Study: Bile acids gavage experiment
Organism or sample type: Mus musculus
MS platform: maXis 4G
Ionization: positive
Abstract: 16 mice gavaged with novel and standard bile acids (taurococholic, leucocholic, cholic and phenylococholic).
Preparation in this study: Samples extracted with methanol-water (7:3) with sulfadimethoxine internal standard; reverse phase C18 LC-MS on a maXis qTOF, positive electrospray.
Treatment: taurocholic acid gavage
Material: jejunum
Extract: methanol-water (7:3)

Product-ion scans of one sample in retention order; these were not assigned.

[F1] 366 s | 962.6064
[104.111,12]
[184.075,10]
[481.228,10]
[518.323,4]
[540.303,100]
[541.308,22]
[542.320,66]
[543.325,17]
[544.334,4]
[564.307,2]

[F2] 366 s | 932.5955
[104.111,19]
[184.077,6]
[481.226,8]
[506.321,2]
[516.308,3]
[518.322,8]
[540.303,100]
[541.307,28]
[542.321,27]
[543.329,7]

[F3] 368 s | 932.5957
[104.111,24]
[184.074,17]
[187.145,5]
[311.262,5]
[481.230,19]
[516.302,10]
[518.313,17]
[540.302,100]
[541.304,35]
[542.321,17]

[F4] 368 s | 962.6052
[104.111,27]
[184.075,12]
[311.262,7]
[481.232,10]
[482.228,5]
[540.303,100]
[541.309,32]
[542.256,6]
[542.319,26]
[544.336,5]

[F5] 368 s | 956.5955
[104.109,54]
[184.071,21]
[452.296,13]
[481.227,18]
[505.230,21]
[540.305,54]
[541.313,26]
[542.325,26]
[564.301,100]
[565.305,44]

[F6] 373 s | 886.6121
[104.112,15]
[184.074,15]
[457.224,3]
[476.312,5]
[494.323,100]
[495.326,25]
[496.331,4]
[516.305,11]
[517.304,3]

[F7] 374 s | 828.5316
[104.111,21]
[129.109,3]
[184.075,3]
[457.234,37]
[458.196,3]
[458.233,5]
[494.332,3]
[516.303,100]
[517.307,25]
[518.308,4]

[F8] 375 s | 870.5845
[306.292,2]
[337.271,100]
[338.273,19]
[339.271,5]
[478.289,18]
[479.292,4]
[483.247,4]
[500.261,2]
[516.298,5]

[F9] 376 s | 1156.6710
[184.075,6]
[306.275,3]
[337.271,91]
[338.275,18]
[478.290,100]
[479.295,27]
[480.300,4]
[482.320,5]
[520.335,12]
[521.339,3]

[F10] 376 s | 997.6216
[184.074,76]
[185.078,4]
[318.298,3]
[482.322,11]
[494.322,7]
[520.337,100]
[521.339,26]
[522.343,4]

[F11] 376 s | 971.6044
[104.110,16]
[184.074,45]
[337.274,7]
[361.273,7]
[483.341,6]
[494.320,100]
[495.331,10]
[520.336,41]
[521.347,15]
[542.315,12]

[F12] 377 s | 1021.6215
[184.074,45]
[520.337,100]
[521.340,28]
[522.344,5]
[542.321,5]
[544.338,3]
